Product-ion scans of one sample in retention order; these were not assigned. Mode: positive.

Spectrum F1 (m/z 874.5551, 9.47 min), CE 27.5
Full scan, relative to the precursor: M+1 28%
strong (>30%): 91.951 146.982 623.504 747.505
medium (5-30%): 69.966 86.097 259.167 445.886 595.243 601.519 632.422 767.303 806.566

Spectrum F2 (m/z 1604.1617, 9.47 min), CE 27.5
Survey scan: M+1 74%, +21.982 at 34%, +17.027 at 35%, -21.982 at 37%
strong (>30%): 184.074
medium (5-30%): 146.982 647.504
weak (<5%): 124.999 198.090 253.458 320.970 461.188 573.737 623.509 649.510 674.877 734.908 1209.364

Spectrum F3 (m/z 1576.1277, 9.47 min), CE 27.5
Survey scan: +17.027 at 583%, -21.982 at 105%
strong (>30%): 184.074
medium (5-30%): 146.982 185.077 592.537 597.487 623.499 647.505
weak (<5%): 125.000 198.091 648.508 716.526 747.502 775.598 806.572

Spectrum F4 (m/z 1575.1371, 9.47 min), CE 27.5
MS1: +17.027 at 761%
strong (>30%): 184.074
medium (5-30%): 146.982 185.077 623.507 647.506
weak (<5%): 125.000 198.089 570.551 592.532 597.487 748.503 775.600 808.583 830.574

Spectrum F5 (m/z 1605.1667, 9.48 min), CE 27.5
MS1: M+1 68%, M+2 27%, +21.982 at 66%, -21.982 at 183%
strong (>30%): 184.074
medium (5-30%): 146.982 185.077
weak (<5%): 125.000 198.089 256.860 584.070 592.534 647.506 771.501 775.610 809.587 1412.729 1510.684

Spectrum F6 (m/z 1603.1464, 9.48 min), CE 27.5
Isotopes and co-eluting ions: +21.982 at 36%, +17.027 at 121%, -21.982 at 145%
strong (>30%): 184.074
medium (5-30%): 146.982 198.089 392.897 575.507 592.531 597.491 623.504 647.507 721.472 771.498 772.509 775.598 806.567

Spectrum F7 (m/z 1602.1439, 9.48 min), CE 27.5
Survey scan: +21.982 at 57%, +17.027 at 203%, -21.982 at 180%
strong (>30%): 184.074
medium (5-30%): 146.982 592.533 593.528 597.490 623.503 625.514 647.506 648.509 649.512 747.496 771.500 772.498 830.561

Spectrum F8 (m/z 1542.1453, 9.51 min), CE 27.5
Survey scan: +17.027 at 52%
strong (>30%): 184.074
weak (<5%): 125.000 185.077 198.089 758.570 784.582

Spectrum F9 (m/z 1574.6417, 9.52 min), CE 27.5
strong (>30%): 184.074
medium (5-30%): 146.982
weak (<5%): 125.000 184.098 185.077 198.089 280.587 458.617 515.040 632.103 647.510 648.517 1438.515 1516.726

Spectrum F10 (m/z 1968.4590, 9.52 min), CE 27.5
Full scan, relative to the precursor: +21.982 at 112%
strong (>30%): 184.074
medium (5-30%): 185.077 207.088 284.241 343.769 379.902 434.545 545.676 647.505 711.952 800.492 1080.650 1294.853 1636.193

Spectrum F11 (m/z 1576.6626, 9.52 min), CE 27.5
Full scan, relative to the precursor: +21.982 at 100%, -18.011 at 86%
strong (>30%): 184.074
weak (<5%): 125.000 157.403 185.077 186.436 198.090 291.113 507.206 507.273

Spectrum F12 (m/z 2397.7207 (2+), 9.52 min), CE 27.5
strong (>30%): 379.760 406.266 465.843 808.592 1115.282 2928.151

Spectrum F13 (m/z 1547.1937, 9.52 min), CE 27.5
strong (>30%): 184.074
medium (5-30%): 185.077
weak (<5%): 125.000 146.982 147.227 170.745 196.289 327.558 328.083 349.071 366.906 377.887 830.570 900.969

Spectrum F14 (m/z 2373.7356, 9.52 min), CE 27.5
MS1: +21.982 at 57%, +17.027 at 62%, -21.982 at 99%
strong (>30%): 184.073
medium (5-30%): 169.900 169.914 172.069 213.636 239.045 239.068 263.987 313.914 329.694 350.230 1018.212 2175.578

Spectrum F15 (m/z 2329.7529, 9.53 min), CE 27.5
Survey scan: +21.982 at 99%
strong (>30%): 180.733 184.074 510.956 592.300 1386.763 1783.175 2170.422

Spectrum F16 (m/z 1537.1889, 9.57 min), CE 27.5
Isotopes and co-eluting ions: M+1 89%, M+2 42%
strong (>30%): 184.074
weak (<5%): 125.000 198.089 753.614 784.585

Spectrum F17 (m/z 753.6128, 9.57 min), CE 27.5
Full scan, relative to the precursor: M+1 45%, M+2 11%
strong (>30%): 184.074
weak (<5%): 86.097 125.000

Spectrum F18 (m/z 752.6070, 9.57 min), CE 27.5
strong (>30%): 184.074
weak (<5%): 86.097 125.000

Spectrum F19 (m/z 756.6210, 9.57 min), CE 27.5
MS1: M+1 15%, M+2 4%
strong (>30%): 184.074 185.077
medium (5-30%): 186.078
weak (<5%): 86.097 87.100 91.951 125.000 187.082

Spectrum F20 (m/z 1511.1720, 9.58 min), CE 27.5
strong (>30%): 184.074
weak (<5%): 104.107 125.000 185.077 198.090 753.612 758.571

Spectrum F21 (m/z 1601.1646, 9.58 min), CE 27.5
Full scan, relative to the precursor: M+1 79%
strong (>30%): 184.074
medium (5-30%): 185.077
weak (<5%): 115.914 124.999 136.190 157.308 159.061 171.968 176.588 335.266 382.494 419.124 618.677 687.776

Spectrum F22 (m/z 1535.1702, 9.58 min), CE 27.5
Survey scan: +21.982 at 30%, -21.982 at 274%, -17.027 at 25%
strong (>30%): 184.074
weak (<5%): 121.455 125.001 340.230 385.690 675.672 782.564

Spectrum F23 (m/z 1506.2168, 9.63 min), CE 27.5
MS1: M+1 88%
strong (>30%): 184.074
weak (<5%): 104.107 125.000 198.090 753.615

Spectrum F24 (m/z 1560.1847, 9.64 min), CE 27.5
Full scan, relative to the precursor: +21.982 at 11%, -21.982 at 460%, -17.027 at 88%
strong (>30%): 184.074
weak (<5%): 125.000 185.077 198.090 752.618 753.625 808.595

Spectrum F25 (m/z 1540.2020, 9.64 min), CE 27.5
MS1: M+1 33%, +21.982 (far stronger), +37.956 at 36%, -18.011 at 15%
strong (>30%): 184.074
medium (5-30%): 185.078 186.078
weak (<5%): 125.000 198.089 755.617 786.586

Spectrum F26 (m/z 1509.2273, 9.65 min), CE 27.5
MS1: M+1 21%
strong (>30%): 184.074
medium (5-30%): 185.078
weak (<5%): 111.860 125.000 148.261 186.079 431.120 753.609 754.611 755.619 936.159

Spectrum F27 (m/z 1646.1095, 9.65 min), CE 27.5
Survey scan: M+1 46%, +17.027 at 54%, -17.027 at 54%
strong (>30%): 184.074
medium (5-30%): 185.077
weak (<5%): 125.000 186.078 1539.445

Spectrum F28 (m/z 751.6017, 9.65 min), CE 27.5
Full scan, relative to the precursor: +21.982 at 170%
strong (>30%): 184.074
medium (5-30%): 91.953
weak (<5%): 86.097 125.001 387.281

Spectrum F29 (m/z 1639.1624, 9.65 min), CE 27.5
strong (>30%): 184.074
medium (5-30%): 647.504 648.509 722.245 1513.317
weak (<5%): 128.786 138.836 144.282 146.981 175.728 354.604 771.976

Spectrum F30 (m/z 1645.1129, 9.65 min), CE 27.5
strong (>30%): 184.074
medium (5-30%): 185.077
weak (<5%): 125.000 186.078 198.090

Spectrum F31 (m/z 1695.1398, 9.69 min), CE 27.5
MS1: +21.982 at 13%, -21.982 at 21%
strong (>30%): 184.074
weak (<5%): 125.000 623.509 624.511 808.588

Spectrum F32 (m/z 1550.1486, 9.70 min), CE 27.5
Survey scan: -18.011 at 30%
strong (>30%): 184.074
weak (<5%): 125.000 766.571 784.594 808.591

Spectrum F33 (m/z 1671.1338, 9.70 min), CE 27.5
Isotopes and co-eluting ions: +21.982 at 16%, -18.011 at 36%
strong (>30%): 184.074
weak (<5%): 125.000 185.077 784.597

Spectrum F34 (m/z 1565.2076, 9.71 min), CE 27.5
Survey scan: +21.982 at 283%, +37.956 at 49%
strong (>30%): 184.074
medium (5-30%): 185.078
weak (<5%): 125.000 186.079 198.090 335.609 361.053 379.778 659.378 776.244 1350.942

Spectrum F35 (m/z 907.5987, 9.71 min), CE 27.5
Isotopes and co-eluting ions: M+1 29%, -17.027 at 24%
strong (>30%): 89.060 91.950
medium (5-30%): 166.963 204.863 308.164 435.754 573.375 899.174

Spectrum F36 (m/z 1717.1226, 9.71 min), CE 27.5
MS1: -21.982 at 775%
strong (>30%): 647.504 771.495
medium (5-30%): 146.982 184.074 483.192 625.522 726.294 795.891 830.573 1087.844 1130.028 1240.048 1451.609
weak (<5%): 352.788

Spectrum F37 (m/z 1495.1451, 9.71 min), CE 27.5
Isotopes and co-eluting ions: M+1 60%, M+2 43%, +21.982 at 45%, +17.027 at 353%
strong (>30%): 184.074
medium (5-30%): 1255.943
weak (<5%): 123.058 191.770 201.940 208.760 351.666 383.949 467.981 602.992

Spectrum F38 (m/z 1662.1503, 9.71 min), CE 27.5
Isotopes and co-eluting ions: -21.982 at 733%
strong (>30%): 146.982 184.074 570.545 592.529 716.529 775.603
medium (5-30%): 150.033 191.885 246.885 247.255 278.088 519.724 649.284 698.416

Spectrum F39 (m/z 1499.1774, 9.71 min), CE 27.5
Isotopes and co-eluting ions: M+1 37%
strong (>30%): 184.074
medium (5-30%): 857.165 888.201 1183.947
weak (<5%): 135.023 180.223 246.031 472.373 593.527 596.794

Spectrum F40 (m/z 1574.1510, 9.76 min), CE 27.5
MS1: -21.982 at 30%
strong (>30%): 184.074
weak (<5%): 125.000 146.982 198.089 766.582 808.596 977.675

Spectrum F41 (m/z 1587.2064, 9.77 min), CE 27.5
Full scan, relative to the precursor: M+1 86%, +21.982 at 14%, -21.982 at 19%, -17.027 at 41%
strong (>30%): 184.074
weak (<5%): 125.000 146.982 184.050 198.090 753.625 834.610 870.324

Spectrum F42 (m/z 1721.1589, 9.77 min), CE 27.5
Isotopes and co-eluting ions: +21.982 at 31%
strong (>30%): 184.074
weak (<5%): 125.000 146.982 185.077 252.020 316.123 340.721 834.608

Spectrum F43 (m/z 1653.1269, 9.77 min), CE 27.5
strong (>30%): 184.074
medium (5-30%): 125.000 146.982 673.525 674.530
weak (<5%): 133.101 185.078 191.488 271.577 441.437 689.428 747.503 783.523 1520.374

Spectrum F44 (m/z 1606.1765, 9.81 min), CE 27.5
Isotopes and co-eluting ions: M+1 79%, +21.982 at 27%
strong (>30%): 184.074
medium (5-30%): 185.078
weak (<5%): 125.000 146.982 184.050 198.089 601.525 796.588 810.606 879.929 1308.840

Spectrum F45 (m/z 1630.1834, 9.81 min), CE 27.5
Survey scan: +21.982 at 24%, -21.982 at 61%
strong (>30%): 184.074
weak (<5%): 125.000 146.982 184.098 198.089 601.523 602.522 636.505 689.792 796.591 806.569 834.604 927.481 1378.434

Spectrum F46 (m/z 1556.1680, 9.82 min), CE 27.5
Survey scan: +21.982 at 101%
strong (>30%): 184.074
weak (<5%): 125.000 173.636 184.098 185.077 541.914 920.808

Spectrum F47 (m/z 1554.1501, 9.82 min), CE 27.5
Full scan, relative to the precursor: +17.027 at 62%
strong (>30%): 184.074
weak (<5%): 125.000 146.982 188.156 198.089 254.913 279.180 300.105 307.417 398.167 707.737 729.494 814.732 838.922

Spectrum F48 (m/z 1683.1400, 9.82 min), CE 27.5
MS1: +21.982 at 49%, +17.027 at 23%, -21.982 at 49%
strong (>30%): 184.074
medium (5-30%): 146.982 185.077 635.512 1305.635 1336.788 1664.311
weak (<5%): 125.000 245.341 267.095

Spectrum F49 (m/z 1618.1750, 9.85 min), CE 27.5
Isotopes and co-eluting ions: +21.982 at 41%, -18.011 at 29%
strong (>30%): 184.074
weak (<5%): 124.999 146.982 185.077 198.089 784.592 947.004 1276.500

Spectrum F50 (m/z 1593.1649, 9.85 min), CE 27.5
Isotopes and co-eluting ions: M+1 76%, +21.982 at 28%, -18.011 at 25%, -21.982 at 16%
strong (>30%): 184.074
weak (<5%): 125.000 185.077 198.090 808.598

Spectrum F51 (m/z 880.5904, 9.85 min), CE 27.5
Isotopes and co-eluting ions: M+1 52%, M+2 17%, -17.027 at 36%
strong (>30%): 91.950 617.443
medium (5-30%): 77.718 123.456 384.281

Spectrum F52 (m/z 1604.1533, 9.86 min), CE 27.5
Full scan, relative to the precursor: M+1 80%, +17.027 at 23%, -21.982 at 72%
strong (>30%): 184.074
weak (<5%): 125.000 146.982 184.098 185.077 198.089 623.505 624.507 635.506 636.512 637.506 735.496 808.589 889.225

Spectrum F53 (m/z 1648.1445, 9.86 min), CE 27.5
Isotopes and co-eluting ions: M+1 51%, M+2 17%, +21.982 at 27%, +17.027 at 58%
strong (>30%): 184.074
weak (<5%): 125.000 146.982 149.969 185.077 522.815 530.120 589.630 710.019 1328.197 1416.181

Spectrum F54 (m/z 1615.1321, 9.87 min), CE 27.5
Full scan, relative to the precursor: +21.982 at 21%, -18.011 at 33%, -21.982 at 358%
strong (>30%): 146.982 184.074
medium (5-30%): 297.492 623.505 624.510 635.503 636.511 646.554 673.519 674.526 747.487 759.501 818.572 1404.790

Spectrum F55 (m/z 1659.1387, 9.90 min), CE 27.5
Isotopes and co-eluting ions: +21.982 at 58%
strong (>30%): 184.074
weak (<5%): 120.937 146.982 164.001 184.890 260.687 619.552 643.467 1061.892

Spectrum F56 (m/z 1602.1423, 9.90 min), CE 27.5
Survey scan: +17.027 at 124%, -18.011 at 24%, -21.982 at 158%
strong (>30%): 146.982 184.074 623.507 635.503
medium (5-30%): 315.737 487.959 611.496 646.558 647.499 731.858 759.499 793.640 806.564 818.576

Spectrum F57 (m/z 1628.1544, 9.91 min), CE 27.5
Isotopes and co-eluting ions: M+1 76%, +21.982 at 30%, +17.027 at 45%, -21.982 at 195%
strong (>30%): 146.982 184.074 635.506 636.502 649.518 673.513 917.971 990.078
medium (5-30%): 115.146 120.635 153.345 384.716 1403.895

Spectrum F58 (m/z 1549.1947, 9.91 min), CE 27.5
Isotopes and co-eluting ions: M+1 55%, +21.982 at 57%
strong (>30%): 184.074
medium (5-30%): 146.982 283.021
weak (<5%): 180.840 213.737 224.866 359.846

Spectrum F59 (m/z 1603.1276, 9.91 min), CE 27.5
strong (>30%): 184.074
medium (5-30%): 146.982 438.755 467.620 567.882 605.313 623.499 624.506 635.504 636.508 646.551 759.496 1454.888 1532.776

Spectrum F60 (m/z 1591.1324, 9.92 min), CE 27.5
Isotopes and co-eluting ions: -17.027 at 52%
strong (>30%): 184.074
medium (5-30%): 130.013 146.982 148.337 166.970 171.329 172.903 177.109 224.376 410.289 429.489 635.507 682.603 1288.426

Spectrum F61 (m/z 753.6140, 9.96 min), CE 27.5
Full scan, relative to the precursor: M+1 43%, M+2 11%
strong (>30%): 184.074
weak (<5%): 86.097 125.000

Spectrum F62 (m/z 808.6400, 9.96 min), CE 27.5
strong (>30%): 184.074
weak (<5%): 86.097 125.000 185.077

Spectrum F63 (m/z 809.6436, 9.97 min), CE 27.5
strong (>30%): 184.074
medium (5-30%): 185.077
weak (<5%): 86.097 125.000

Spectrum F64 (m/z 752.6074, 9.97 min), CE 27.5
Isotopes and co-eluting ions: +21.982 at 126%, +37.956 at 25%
strong (>30%): 184.074
weak (<5%): 57.034 57.070 71.086 85.101 86.097 91.950

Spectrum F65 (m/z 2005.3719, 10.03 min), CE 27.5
strong (>30%): 495.268 551.330 607.393 663.456
medium (5-30%): 146.982 439.205 496.271 521.109 523.147 552.340 608.400 664.462 1702.532
weak (<5%): 239.210

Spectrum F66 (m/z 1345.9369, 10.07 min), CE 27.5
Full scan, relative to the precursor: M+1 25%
strong (>30%): 495.266 496.272 497.273 551.330 552.333 553.336 607.394 608.398 609.401 664.459
medium (5-30%): 554.337 610.401 663.454 665.465

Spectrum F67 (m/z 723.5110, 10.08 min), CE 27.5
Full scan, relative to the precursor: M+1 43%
strong (>30%): 495.267 551.330 607.393
medium (5-30%): 55.029 439.204 663.455
weak (<5%): 57.070 60.056 91.950 383.141

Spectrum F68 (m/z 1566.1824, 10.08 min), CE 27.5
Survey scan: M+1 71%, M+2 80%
strong (>30%): 184.074
medium (5-30%): 146.982 611.501 735.499 794.571
weak (<5%): 125.000 185.077 283.503 731.505 1255.895 1447.317

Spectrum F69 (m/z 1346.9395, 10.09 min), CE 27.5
strong (>30%): 495.268 496.271 497.275 551.332 552.332 553.335 554.341 608.399 609.400 610.407 664.456 665.465 685.433 1220.209

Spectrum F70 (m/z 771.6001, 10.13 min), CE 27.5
strong (>30%): 184.074
medium (5-30%): 185.078 186.078
weak (<5%): 60.081 86.097 91.949 91.955 104.107 125.001 187.082

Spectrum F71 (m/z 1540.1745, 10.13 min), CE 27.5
strong (>30%): 184.074
medium (5-30%): 185.077
weak (<5%): 125.000 146.982 198.090 611.501 757.515 768.594 769.589

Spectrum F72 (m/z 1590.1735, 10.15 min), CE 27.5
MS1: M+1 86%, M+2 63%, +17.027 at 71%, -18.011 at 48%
strong (>30%): 184.074
medium (5-30%): 146.982 185.077 611.507 612.513 649.521 757.520 758.525
weak (<5%): 198.089 623.512 634.527 736.506 747.495 794.576

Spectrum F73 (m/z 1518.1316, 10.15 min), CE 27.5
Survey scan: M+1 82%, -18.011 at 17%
strong (>30%): 184.074
medium (5-30%): 146.982 611.502 735.494 794.573
weak (<5%): 111.396 125.000 146.087 186.082 188.159 363.969 477.305 589.524 1336.786

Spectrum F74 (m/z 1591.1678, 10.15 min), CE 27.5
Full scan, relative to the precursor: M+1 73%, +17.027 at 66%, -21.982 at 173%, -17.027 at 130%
strong (>30%): 184.074
medium (5-30%): 146.982 185.077 198.090 611.504 612.508 649.520 650.518 731.498
weak (<5%): 125.000 623.503 736.497 758.528 795.612

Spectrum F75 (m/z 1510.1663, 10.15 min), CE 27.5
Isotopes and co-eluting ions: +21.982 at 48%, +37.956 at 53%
strong (>30%): 184.074
medium (5-30%): 185.078
weak (<5%): 104.282 120.447 125.000 184.602 272.975 382.778 403.062 1079.170 1187.598 1293.359

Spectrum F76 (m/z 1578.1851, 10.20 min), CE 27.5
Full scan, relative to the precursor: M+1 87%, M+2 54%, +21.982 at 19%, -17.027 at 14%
strong (>30%): 184.074
weak (<5%): 125.000 146.982 198.090 611.509 623.510 649.526 747.496 757.524 773.517 794.591

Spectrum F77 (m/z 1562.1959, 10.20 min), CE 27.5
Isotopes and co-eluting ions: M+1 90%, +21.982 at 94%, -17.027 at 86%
strong (>30%): 184.074
weak (<5%): 125.000 146.982 185.077 198.090 607.512 611.507 633.525 731.503 735.497 757.523 790.577 794.596 830.463

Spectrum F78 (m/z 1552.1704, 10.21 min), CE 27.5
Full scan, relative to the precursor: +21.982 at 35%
strong (>30%): 184.074
weak (<5%): 125.000 146.982 185.077 191.050 198.091 278.737 391.049 544.301 611.504 758.511 795.591

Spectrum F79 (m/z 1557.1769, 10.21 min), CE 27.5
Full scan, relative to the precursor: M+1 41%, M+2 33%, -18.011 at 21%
strong (>30%): 184.074
medium (5-30%): 146.982 185.078 649.515 650.518
weak (<5%): 607.529 623.505 627.530 731.503 762.504 832.588 833.589 991.446 1074.073

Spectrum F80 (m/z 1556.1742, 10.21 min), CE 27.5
strong (>30%): 184.074
medium (5-30%): 649.516
weak (<5%): 125.000 146.982 184.098 185.077 216.514 222.146 439.767 772.593 773.511 779.776 832.586 1412.767

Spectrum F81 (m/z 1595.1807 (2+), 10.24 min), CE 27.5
strong (>30%): 611.507 649.521 673.522 731.502 735.497 757.520 784.595 785.589 794.574 810.613 811.603 816.590 1125.458 1853.982

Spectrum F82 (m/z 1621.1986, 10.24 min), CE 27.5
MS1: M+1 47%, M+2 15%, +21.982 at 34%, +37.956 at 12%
strong (>30%): 184.074
medium (5-30%): 185.077
weak (<5%): 125.000 146.982 192.945 198.089 230.098 485.101 599.522 649.517 731.499 773.513 810.602 832.585

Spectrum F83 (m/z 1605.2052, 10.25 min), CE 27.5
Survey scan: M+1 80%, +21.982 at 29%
strong (>30%): 184.074
medium (5-30%): 146.982 185.078
weak (<5%): 125.000 198.089 611.506 612.508 649.518 650.521 757.516 758.518 794.589 795.606 832.587

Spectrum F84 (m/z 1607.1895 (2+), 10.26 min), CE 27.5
strong (>30%): 611.513 623.691 649.523 673.520 757.517 772.598 773.607 794.573 834.601 835.606 1141.241 1946.689 2242.338 2960.072

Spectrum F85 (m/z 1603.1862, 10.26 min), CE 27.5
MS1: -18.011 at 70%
strong (>30%): 184.074
medium (5-30%): 146.982 185.077
weak (<5%): 125.000 468.272 479.539 508.796 641.858 649.526 673.522 674.524 794.571 877.501 1493.846

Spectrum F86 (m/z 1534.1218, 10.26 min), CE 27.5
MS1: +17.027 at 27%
strong (>30%): 184.074
weak (<5%): 119.284 125.001 129.360 146.982 185.845 201.758 202.525 249.925 345.933 424.201 463.735 810.893 1182.949

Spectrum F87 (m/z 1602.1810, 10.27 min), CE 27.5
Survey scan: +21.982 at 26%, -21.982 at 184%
strong (>30%): 184.074
medium (5-30%): 146.983 673.524
weak (<5%): 125.000 146.991 154.614 198.089 607.493 608.518 611.506 649.517 650.530 731.508 797.515

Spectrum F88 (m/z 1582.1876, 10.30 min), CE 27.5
strong (>30%): 184.074
medium (5-30%): 673.522
weak (<5%): 125.000 146.982 185.077 384.820 617.358 674.516 675.527 797.513 798.522 810.607 1279.055 1504.539

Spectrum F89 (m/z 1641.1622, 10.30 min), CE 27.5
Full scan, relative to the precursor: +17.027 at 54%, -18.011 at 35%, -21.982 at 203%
strong (>30%): 146.982 184.074 673.518 674.524 797.512
medium (5-30%): 623.505 624.507 649.521 650.526 747.501 798.518 856.583 857.595 1314.469

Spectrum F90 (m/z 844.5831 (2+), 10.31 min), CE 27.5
strong (>30%): 184.074 661.519 785.515
medium (5-30%): 146.982 639.540 844.592
weak (<5%): 141.839 145.057 155.201 182.997 230.855 309.281 619.748 1487.463

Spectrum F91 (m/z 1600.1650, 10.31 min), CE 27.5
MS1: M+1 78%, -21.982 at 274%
strong (>30%): 146.982 184.074 673.519 707.499
medium (5-30%): 139.416 166.002 235.579 243.154 430.217 570.535 649.525 774.845 1281.327 1443.396

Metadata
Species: Mus musculus
MS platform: Thermo Q Exactive Orbitrap
Sample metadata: treatment: vehicle; medium: high-fat diet; material: blood plasma; chromatography: Reversed phase; Thermo Acclaim C30 (150 x 2.1mm,3um)
Dataset: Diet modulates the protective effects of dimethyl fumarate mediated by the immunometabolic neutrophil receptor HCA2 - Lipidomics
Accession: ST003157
